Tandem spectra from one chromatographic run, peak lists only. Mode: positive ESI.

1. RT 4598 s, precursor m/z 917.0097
898.269[48] | 899.180[408] | 900.110[999]

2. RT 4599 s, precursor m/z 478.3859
109.092[52] | 150.944[48] | 152.103[42] | 168.087[83] | 170.081[40] | 177.171[54] | 320.094[49] | 324.397[63] | 333.404[46] | 392.121[44]
394.375[44] | 418.369[67] | 420.382[156] | 421.863[86] | 436.945[59] | 442.341[120] | 443.363[50] | 444.424[54] | 451.495[42] | 460.362[999]
461.390[312]

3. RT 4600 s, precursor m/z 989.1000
365.372[45] | 372.386[45] | 604.716[45] | 664.573[69] | 689.799[69] | 703.940[43] | 716.830[46] | 860.166[40] | 906.144[48] | 926.135[85]
929.889[60] | 953.215[54] | 970.233[105] | 971.388[572] | 972.109[999]

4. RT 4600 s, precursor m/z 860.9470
184.073[75] | 282.315[130] | 296.330[297] | 300.325[999] | 328.356[78] | 338.377[94] | 352.393[176] | 356.388[543] | 842.939[147] | 860.948[709]

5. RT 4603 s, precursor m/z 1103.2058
1067.208[153] | 1068.204[79] | 1085.189[999] | 1086.230[83] | 1103.200[105]

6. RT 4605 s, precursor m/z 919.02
619.757[85] | 632.782[46] | 638.739[44] | 831.237[44] | 873.272[88] | 900.191[144] | 901.261[446] | 902.140[999]

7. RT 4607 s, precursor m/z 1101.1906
715.861[57] | 1048.232[301] | 1066.203[909] | 1083.234[330] | 1084.321[999]

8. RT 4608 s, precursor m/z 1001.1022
342.282[63] | 495.526[60] | 660.798[55] | 903.146[56] | 927.354[40] | 943.315[55] | 965.247[183] | 966.246[303] | 983.152[537] | 984.172[999]

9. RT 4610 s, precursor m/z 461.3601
85.110[441] | 99.100[459] | 113.121[58] | 141.131[749] | 149.041[132] | 155.119[649] | 289.103[999] | 303.165[902] | 307.253[380] | 321.234[302]
443.541[114] | 444.411[99]

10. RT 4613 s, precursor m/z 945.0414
927.048[212] | 928.125[999]

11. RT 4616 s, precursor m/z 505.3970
163.102[268] | 207.205[291] | 239.112[391] | 249.266[418] | 251.284[452] | 267.198[448] | 269.328[363] | 276.246[252] | 281.328[333] | 283.328[369]
364.416[294] | 387.380[225] | 389.001[244] | 393.331[268] | 407.461[234] | 418.707[254] | 448.360[246] | 467.305[374] | 469.395[686] | 478.713[482]
488.490[469] | 497.085[999]

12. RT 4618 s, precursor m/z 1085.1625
109.149[410] | 123.116[564] | 172.816[330] | 184.988[354] | 291.123[391] | 315.796[365] | 370.281[372] | 407.499[367] | 427.340[323] | 596.112[419]
694.911[364] | 994.861[402] | 998.227[395] | 1011.136[999]

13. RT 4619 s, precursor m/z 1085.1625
1011.259[50] | 1032.401[163] | 1049.436[70] | 1050.296[999] | 1067.328[126] | 1068.299[353]

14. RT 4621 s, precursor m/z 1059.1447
97.110[197] | 118.909[199] | 156.167[219] | 174.103[218] | 190.052[212] | 201.127[999] | 380.347[247] | 389.770[262] | 515.388[213] | 520.006[215]
631.556[249] | 684.076[224] | 850.413[250] | 909.195[240]

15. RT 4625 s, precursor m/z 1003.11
227.253[85] | 322.752[80] | 372.416[81] | 439.538[71] | 554.507[111] | 594.784[76] | 601.615[61] | 687.709[58] | 689.441[56] | 721.697[77]
723.116[56] | 803.032[65] | 848.053[72] | 850.714[60] | 857.770[70] | 895.964[59] | 927.055[65] | 941.374[59] | 968.235[202] | 974.183[70]
985.020[981] | 986.115[999]

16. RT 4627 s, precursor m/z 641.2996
267.255[593] | 340.076[192] | 524.738[58] | 623.045[135] | 624.264[999]

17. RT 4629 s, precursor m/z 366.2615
194.172[40] | 203.065[42] | 279.216[109] | 302.194[71] | 306.266[69] | 307.780[69] | 309.042[999] | 311.240[52] | 324.372[46] | 339.234[181]
340.137[503] | 348.272[161] | 349.379[305] | 350.323[73]

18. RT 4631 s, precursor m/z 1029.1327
225.091[62] | 367.371[50] | 489.563[44] | 733.840[47] | 899.118[41] | 969.164[43] | 971.242[46] | 993.579[60] | 994.373[92] | 1010.714[69]
1011.503[821] | 1012.296[999]

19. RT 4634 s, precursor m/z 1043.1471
594.064[48] | 687.786[113] | 715.802[123] | 719.478[44] | 945.271[49] | 955.030[44] | 969.095[62] | 982.734[49] | 983.533[43] | 1007.280[179]
1008.247[410] | 1010.126[44] | 1025.233[912] | 1026.234[999]

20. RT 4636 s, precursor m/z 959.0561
646.776[171] | 647.864[91] | 659.747[44] | 924.125[46] | 940.103[42] | 941.166[487] | 942.132[999]

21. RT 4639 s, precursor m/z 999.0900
901.121[126] | 915.049[58] | 963.188[67] | 964.226[93] | 981.181[416] | 982.205[758] | 999.093[999]

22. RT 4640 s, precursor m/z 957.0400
921.067[80] | 922.083[206] | 938.999[455] | 940.102[999]

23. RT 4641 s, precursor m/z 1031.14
356.422[209] | 582.904[64] | 789.879[43] | 902.026[55] | 950.006[86] | 968.151[116] | 975.336[64] | 1013.068[440] | 1014.157[999] | 1020.225[46]

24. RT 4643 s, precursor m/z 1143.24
602.616[104] | 638.630[94] | 720.596[61] | 781.923[101] | 793.126[93] | 830.009[87] | 835.156[95] | 891.744[183] | 930.414[93] | 943.065[83]
982.035[66] | 986.085[107] | 988.304[110] | 1067.478[241] | 1074.405[74] | 1090.272[145] | 1097.522[77] | 1108.282[255] | 1125.346[999] | 1126.350[310]
1128.084[125] | 1129.458[64]

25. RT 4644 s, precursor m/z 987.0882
356.401[41] | 969.079[230] | 970.113[999]

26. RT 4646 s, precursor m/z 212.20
57.998[609] | 110.974[70] | 114.114[103] | 123.155[188] | 124.155[61] | 128.104[79] | 130.146[97] | 136.106[245] | 141.153[999] | 148.166[131]
150.137[165] | 152.143[635] | 153.119[193] | 154.173[51] | 155.205[375] | 166.137[875] | 167.197[120] | 170.987[73] | 179.189[101] | 184.232[118]
194.224[727] | 195.188[501]

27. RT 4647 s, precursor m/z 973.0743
263.323[93] | 300.347[319] | 338.412[213] | 356.651[167] | 608.656[185] | 617.858[103] | 631.758[112] | 632.984[130] | 648.997[104] | 658.488[94]
664.666[96] | 673.871[112] | 730.977[111] | 756.816[145] | 771.876[113] | 859.912[100] | 872.780[89] | 900.143[189] | 914.676[167] | 938.126[207]
955.153[645] | 956.114[999]

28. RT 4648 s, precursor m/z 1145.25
393.413[25] | 822.956[38] | 850.686[24] | 899.974[26] | 1033.062[28] | 1086.224[21] | 1089.140[43] | 1090.114[85] | 1092.227[31] | 1099.243[36]
1109.205[38] | 1122.264[27] | 1127.357[471] | 1128.309[61] | 1145.250[999]

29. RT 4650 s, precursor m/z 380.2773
123.019[54] | 131.037[70] | 151.009[84] | 153.149[59] | 156.200[52] | 190.189[162] | 201.218[140] | 208.943[77] | 212.116[74] | 217.245[47]
219.945[77] | 221.056[120] | 227.149[80] | 245.246[44] | 268.298[46] | 293.255[76] | 303.361[128] | 316.301[42] | 319.276[135] | 348.417[130]
362.316[999] | 363.315[519]

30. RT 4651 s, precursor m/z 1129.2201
1076.321[144] | 1094.371[999] | 1111.321[135] | 1112.343[715]

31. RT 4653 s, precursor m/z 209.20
139.171[146] | 149.012[999] | 166.992[599] | 189.958[47] | 190.994[793]

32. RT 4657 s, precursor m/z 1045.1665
196.149[86] | 245.993[95] | 300.364[130] | 342.337[67] | 356.383[168] | 507.500[75] | 652.789[88] | 716.866[90] | 722.632[72] | 809.571[72]
830.875[115] | 833.255[77] | 840.149[82] | 847.619[88] | 862.599[68] | 871.949[81] | 919.995[123] | 945.122[90] | 1009.201[187] | 1010.306[232]
1027.249[486] | 1028.328[999]

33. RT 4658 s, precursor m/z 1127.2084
1074.239[158] | 1092.234[999] | 1109.395[146] | 1110.311[357]

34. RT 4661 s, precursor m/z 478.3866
102.127[435] | 103.130[108] | 156.863[41] | 167.993[408] | 179.821[41] | 189.081[52] | 263.901[78] | 304.904[199] | 308.979[45] | 322.913[223]
350.732[42] | 360.838[376] | 419.851[999] | 456.927[50]

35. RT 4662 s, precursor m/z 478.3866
123.141[74] | 131.005[43] | 168.154[127] | 169.213[45] | 255.225[41] | 281.268[43] | 294.177[98] | 312.315[46] | 331.278[43] | 347.418[108]
348.406[83] | 349.336[76] | 351.406[53] | 391.342[56] | 417.847[61] | 420.459[41] | 421.409[137] | 433.274[81] | 446.297[41] | 460.384[999]
461.275[599] | 464.175[57]

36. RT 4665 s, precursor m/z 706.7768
282.310[391] | 296.324[69] | 324.366[44] | 338.408[599] | 352.407[84] | 510.595[89] | 538.704[42] | 548.628[49] | 576.730[999] | 577.732[126]
578.703[201] | 594.689[233] | 662.823[54]

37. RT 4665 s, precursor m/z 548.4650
125.049[143] | 138.959[144] | 289.176[133] | 419.964[158] | 449.792[153] | 454.909[136] | 490.334[999] | 500.222[191] | 536.555[155] | 541.320[164]

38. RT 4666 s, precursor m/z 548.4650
179.103[67] | 194.199[46] | 229.220[57] | 283.242[59] | 305.206[91] | 339.728[55] | 349.252[61] | 407.492[62] | 423.281[55] | 432.498[48]
447.490[58] | 449.437[56] | 462.724[51] | 463.364[67] | 471.484[90] | 472.958[68] | 488.905[100] | 490.461[999] | 513.654[53] | 516.953[79]
530.586[881] | 531.407[814]

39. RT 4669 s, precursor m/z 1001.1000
338.417[84] | 348.181[54] | 520.778[45] | 551.985[47] | 875.061[41] | 927.446[80] | 941.103[42] | 943.209[56] | 956.056[42] | 963.119[57]
966.242[159] | 967.172[49] | 969.138[77] | 971.544[58] | 983.204[647] | 984.105[999]

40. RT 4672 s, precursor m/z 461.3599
83.056[80] | 99.110[394] | 141.148[829] | 149.050[143] | 155.109[713] | 167.091[42] | 289.129[999] | 303.079[993] | 307.301[437] | 321.181[352]
443.328[93]

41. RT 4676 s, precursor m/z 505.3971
107.077[67] | 153.108[55] | 225.196[59] | 227.153[44] | 235.126[46] | 281.092[137] | 341.190[43] | 344.785[67] | 364.348[44] | 369.342[101]
372.284[44] | 405.465[101] | 415.195[42] | 417.044[70] | 422.340[57] | 432.101[74] | 445.230[67] | 461.532[51] | 478.207[80] | 487.472[999]
488.453[163] | 497.182[235]

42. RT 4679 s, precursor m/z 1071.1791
337.359[42] | 715.782[41] | 1013.234[40] | 1015.284[42] | 1036.353[98] | 1041.288[47] | 1053.239[561] | 1054.170[999]

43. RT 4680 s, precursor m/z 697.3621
305.369[194] | 311.296[83] | 323.334[999] | 340.054[377] | 566.729[71] | 580.747[161] | 678.661[152] | 679.818[437] | 680.555[638]

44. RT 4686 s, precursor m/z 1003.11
300.172[55] | 338.303[101] | 355.342[63] | 520.789[62] | 576.671[157] | 579.576[68] | 592.775[65] | 608.786[59] | 680.883[96] | 697.789[63]
705.702[57] | 707.736[65] | 718.852[111] | 848.964[107] | 860.113[60] | 874.985[56] | 915.279[81] | 976.007[78] | 983.966[56] | 985.127[612]
985.990[999] | 994.772[56]

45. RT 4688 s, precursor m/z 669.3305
277.248[96] | 295.234[677] | 340.001[283] | 535.055[42] | 552.711[188] | 650.863[123] | 652.197[999]

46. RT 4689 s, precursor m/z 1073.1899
279.973[64] | 296.285[61] | 356.328[61] | 492.721[54] | 1010.321[57] | 1013.870[44] | 1054.086[89] | 1055.245[436] | 1056.238[999] | 1063.787[54]

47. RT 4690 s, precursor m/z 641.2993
249.227[41] | 267.266[411] | 339.929[267] | 622.699[81] | 624.168[999]

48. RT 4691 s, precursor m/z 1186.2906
582.575[47] | 1131.194[99] | 1132.292[200] | 1142.300[50] | 1151.288[133] | 1152.266[99] | 1169.310[999] | 1170.400[71] | 1172.212[49]

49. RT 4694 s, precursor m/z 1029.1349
1010.155[129] | 1011.497[522] | 1012.237[999]

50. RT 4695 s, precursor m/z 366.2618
88.103[139] | 156.154[115] | 171.200[57] | 200.815[60] | 240.161[40] | 279.128[63] | 292.302[44] | 293.280[80] | 307.193[90] | 309.074[999]
330.390[52] | 340.101[464] | 347.345[42] | 348.406[272] | 349.323[282]

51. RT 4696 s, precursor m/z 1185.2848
522.641[55] | 548.650[60] | 612.743[76] | 693.732[67] | 737.739[74] | 852.160[63] | 862.141[68] | 873.998[71] | 898.193[132] | 1094.368[76]
1097.309[73] | 1107.033[74] | 1109.650[110] | 1125.456[84] | 1127.442[78] | 1129.280[86] | 1132.469[230] | 1147.592[83] | 1150.350[583] | 1166.552[90]
1167.439[716] | 1168.500[999]

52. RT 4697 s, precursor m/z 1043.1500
356.408[85] | 687.861[54] | 692.888[57] | 785.996[44] | 787.034[42] | 1008.276[188] | 1009.108[55] | 1014.508[47] | 1025.423[395] | 1026.330[999]

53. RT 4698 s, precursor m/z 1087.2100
381.443[51] | 476.524[51] | 493.334[52] | 508.676[74] | 537.690[73] | 551.531[54] | 577.102[53] | 639.989[72] | 765.040[84] | 886.117[63]
919.796[89] | 959.085[80] | 1000.232[70] | 1006.317[83] | 1027.190[111] | 1029.410[62] | 1034.286[55] | 1052.048[359] | 1056.206[52] | 1057.623[70]
1069.184[376] | 1070.302[999]

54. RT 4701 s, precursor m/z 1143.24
891.704[40] | 1125.503[92] | 1126.289[999] | 1127.084[43]

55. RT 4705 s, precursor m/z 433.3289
127.090[734] | 141.119[910] | 149.028[188] | 275.118[999] | 289.137[916] | 293.268[256] | 307.232[313] | 320.916[115] | 323.008[53] | 415.386[137]
416.292[47]

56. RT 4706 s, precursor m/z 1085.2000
370.380[41] | 418.365[45] | 425.430[54] | 633.678[47] | 832.650[59] | 972.293[43] | 986.717[54] | 1007.270[48] | 1025.146[50] | 1026.229[42]
1049.359[64] | 1050.329[335] | 1067.124[471] | 1068.240[999]

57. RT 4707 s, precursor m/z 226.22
72.092[343] | 85.070[44] | 95.061[70] | 139.045[53] | 141.176[344] | 150.151[165] | 154.191[41] | 164.144[368] | 166.131[999] | 167.163[323]
168.203[345] | 185.045[560] | 186.070[97] | 192.228[104] | 193.242[445] | 209.207[754]

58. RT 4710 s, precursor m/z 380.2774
151.978[102] | 153.894[81] | 175.042[166] | 199.023[123] | 264.332[152] | 276.113[131] | 294.103[48] | 295.333[71] | 305.089[126] | 308.666[59]
320.267[240] | 321.177[268] | 327.119[65] | 330.335[162] | 335.110[113] | 336.320[42] | 344.200[196] | 348.253[97] | 352.375[351] | 353.230[63]
362.301[849] | 363.347[999]

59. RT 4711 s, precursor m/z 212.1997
57.979[395] | 99.118[55] | 136.172[142] | 138.145[319] | 140.184[52] | 150.152[234] | 152.165[999] | 153.141[121] | 154.188[335] | 167.133[198]
169.220[117] | 171.067[113] | 180.218[231] | 194.142[703]

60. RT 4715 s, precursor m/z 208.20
100.111[999]

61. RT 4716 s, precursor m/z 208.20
96.057[273] | 147.850[200] | 148.999[999] | 152.142[609] | 153.111[538] | 167.132[666] | 191.200[714]

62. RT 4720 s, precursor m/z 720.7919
184.073[72] | 338.377[457] | 566.621[999] | 594.652[59] | 632.704[187]

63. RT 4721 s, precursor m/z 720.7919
338.415[231] | 356.372[43] | 566.667[999] | 594.693[62] | 632.800[193] | 633.878[75]

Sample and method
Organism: Homo sapiens
Instrument: LTQ Orbitrap Velos
Study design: Primary human microvascular endothelial cells were infected with icMERS-CoV or mock-treated, and lipids were profiled over a 0 to 48 h time course. The design compares infected cells with time-matched mock controls to capture the host lipidome response.
Preparation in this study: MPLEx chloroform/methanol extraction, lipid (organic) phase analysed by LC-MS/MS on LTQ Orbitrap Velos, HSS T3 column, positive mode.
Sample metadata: extract: MPLEx chloroform phase (lipids); time: 12 h; treatment: mock infection; method: lipidomics, positive mode, HSS T3 column, LTQ Orbitrap Velos; material: primary human microvascular endothelial cells
Data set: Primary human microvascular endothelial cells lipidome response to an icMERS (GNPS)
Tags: omics, lipidomics, MERS-CoV
MassIVE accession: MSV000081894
